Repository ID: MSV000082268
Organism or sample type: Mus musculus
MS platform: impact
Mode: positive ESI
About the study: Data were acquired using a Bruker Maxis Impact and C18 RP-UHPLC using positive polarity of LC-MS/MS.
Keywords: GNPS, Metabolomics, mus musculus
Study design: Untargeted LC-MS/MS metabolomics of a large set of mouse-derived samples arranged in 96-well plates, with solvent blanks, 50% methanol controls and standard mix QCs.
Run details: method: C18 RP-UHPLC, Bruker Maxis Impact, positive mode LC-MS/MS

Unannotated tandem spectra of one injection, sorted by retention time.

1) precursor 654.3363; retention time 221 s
229.149 100
299.133 62
136.072 40
327.127 30
230.153 14
300.135 13
129.099 10
120.078 9
328.217 9
183.145 8
328.130 8
226.150 7
211.140 6
316.181 6
200.097 4
115.084 4
166.080 4
426.191 4
216.129 4
585.292 4
86.094 4
169.130 3
183.069 3
213.081 3
197.123 3
549.632 3
226.114 2
70.062 2
155.077 2
555.808 2
137.077 2
166.049 2
646.878 2
198.122 2
175.110 2
101.070 2

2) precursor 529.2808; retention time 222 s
120.077 100
136.072 90
229.149 74
129.099 56
155.077 42
165.050 36
183.144 33
182.077 31
127.083 25
292.123 22
244.123 22
207.108 19
293.106 18
247.102 16
86.094 16
226.114 14
70.063 13
101.068 12
84.042 12
444.241 12
331.153 10
478.219 10
84.078 10
121.081 10
137.075 9
235.101 9
211.138 9
123.040 8
512.279 8
519.790 7
119.045 7
284.132 7
313.143 7
339.195 7
230.153 7
525.772 6

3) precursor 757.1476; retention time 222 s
166.082 100
120.077 55
237.118 55
173.124 52
354.205 36
226.113 36
201.118 29
730.392 25
732.415 24
425.241 22
129.098 22
524.308 18
101.068 17
347.163 15
732.918 15
344.176 15
84.042 15
167.085 14
470.764 12
216.093 12
198.119 11
503.233 11
365.176 10
183.145 10
731.396 10
216.129 9
337.179 9
733.417 9
70.063 9
631.327 9
238.121 9
471.267 9
355.206 8
86.093 8
706.346 8
172.104 8

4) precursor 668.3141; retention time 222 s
358.189 100
227.097 49
199.103 29
136.071 22
359.192 20
243.128 19
283.137 18
120.077 14
261.138 9
228.100 6
284.141 5
311.131 5
70.063 4
340.180 4
521.251 4
200.105 3
244.129 2
360.195 2
245.107 2
312.136 2
293.142 2
197.125 2
522.251 2
137.074 1
233.120 1
668.312 1
132.098 1
341.182 1
262.139 1
408.181 1
129.099 1

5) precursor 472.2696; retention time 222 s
120.077 100
129.098 20
233.160 19
86.093 19
183.145 19
263.133 16
237.129 13
169.129 13
121.081 11
211.140 10
110.067 8
159.089 7
217.132 7
70.062 7
104.049 6
294.148 6
197.126 6
201.118 6
212.136 5
103.052 5
422.242 5
130.061 5
102.053 5
231.116 5
84.077 5
216.130 5
351.175 5
467.283 5
155.079 4
199.068 4
181.094 4
84.043 4
229.114 4
238.131 4
155.107 4
132.098 4

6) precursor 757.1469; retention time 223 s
166.082 100
120.077 56
173.124 55
237.117 43
226.113 38
354.205 35
201.118 27
730.393 23
425.240 22
129.098 21
524.306 19
101.068 17
732.411 17
732.917 14
347.163 14
470.764 12
216.130 12
731.394 11
183.144 11
216.092 11
198.119 11
84.042 11
167.085 10
70.063 10
86.094 9
706.341 9
169.129 9
503.231 9
643.361 8
365.177 8
398.197 8
211.139 8
631.325 7
706.847 7
155.076 7
288.150 7

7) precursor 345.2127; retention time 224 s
110.068 100
223.149 70
251.144 48
178.129 42
229.149 13
224.151 11
70.063 11
206.124 8
138.063 7
183.144 6
234.118 6
86.094 6
330.184 6
252.147 5
166.056 5
111.071 5
211.140 4
116.066 4
179.131 2
95.059 2
207.126 2
93.042 2
83.057 2
233.133 2
193.129 2
319.202 2
230.147 1
110.043 1
331.186 1
253.156 1
184.144 1
235.116 1

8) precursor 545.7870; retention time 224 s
217.128 100
227.097 82
326.163 49
351.195 39
199.102 39
120.077 38
143.113 34
245.123 31
204.130 29
129.099 22
460.739 22
450.259 20
70.063 19
338.680 17
374.164 15
147.107 14
136.071 12
171.108 12
445.231 12
473.227 12
352.199 11
159.085 11
169.093 11
218.130 11
327.166 11
219.139 9
186.120 9
461.240 8
229.110 8
339.181 7
201.119 7
298.171 7
170.055 7
412.214 7
72.078 7
205.095 6

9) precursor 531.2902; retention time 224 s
215.134 100
284.118 49
508.277 42
183.145 40
120.077 33
136.071 28
197.124 27
243.128 25
305.153 24
86.093 24
155.076 22
129.099 20
186.118 20
359.707 19
159.107 17
509.281 16
127.084 16
182.076 16
361.210 16
397.198 16
102.051 15
219.128 15
229.149 15
360.210 15
298.169 14
216.135 14
132.097 13
211.140 12
225.119 12
326.165 11
84.043 9
171.111 9
129.064 9
173.124 9
187.104 9
280.158 9

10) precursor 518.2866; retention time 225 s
120.077 100
129.098 83
166.082 65
86.094 65
104.049 64
185.160 48
183.144 33
211.138 29
159.071 27
272.154 25
297.119 25
131.077 21
268.123 17
84.078 17
511.309 16
213.155 15
199.175 14
313.687 13
317.171 13
298.170 12
70.063 12
121.080 12
185.086 12
299.691 12
228.163 11
442.292 11
286.133 10
136.071 10
212.138 10
424.278 10
167.084 10
499.316 9
399.213 9
254.142 9
157.093 9
342.174 9

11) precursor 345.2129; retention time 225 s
110.068 100
223.149 63
178.128 55
251.144 53
70.062 17
229.148 15
116.066 10
166.056 10
138.063 8
224.151 7
111.072 7
252.149 6
234.117 6
330.182 6
183.143 5
206.127 5
211.137 5
86.093 5
179.131 5
83.057 4
233.132 3
253.157 3
155.087 3
230.153 3
302.188 2

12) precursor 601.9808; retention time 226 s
217.128 100
227.096 87
143.114 49
245.121 43
129.099 42
199.102 42
120.077 41
326.163 39
545.279 23
544.945 22
171.108 21
70.063 18
218.131 17
186.118 16
545.614 16
240.128 12
243.128 12
169.092 11
473.228 11
72.078 10
244.086 10
228.100 10
201.118 10
188.064 10
136.071 9
462.225 9
374.162 9
141.098 8
327.165 8
471.214 8
86.094 8
132.097 8
333.183 7
445.234 7
246.126 6
229.111 6
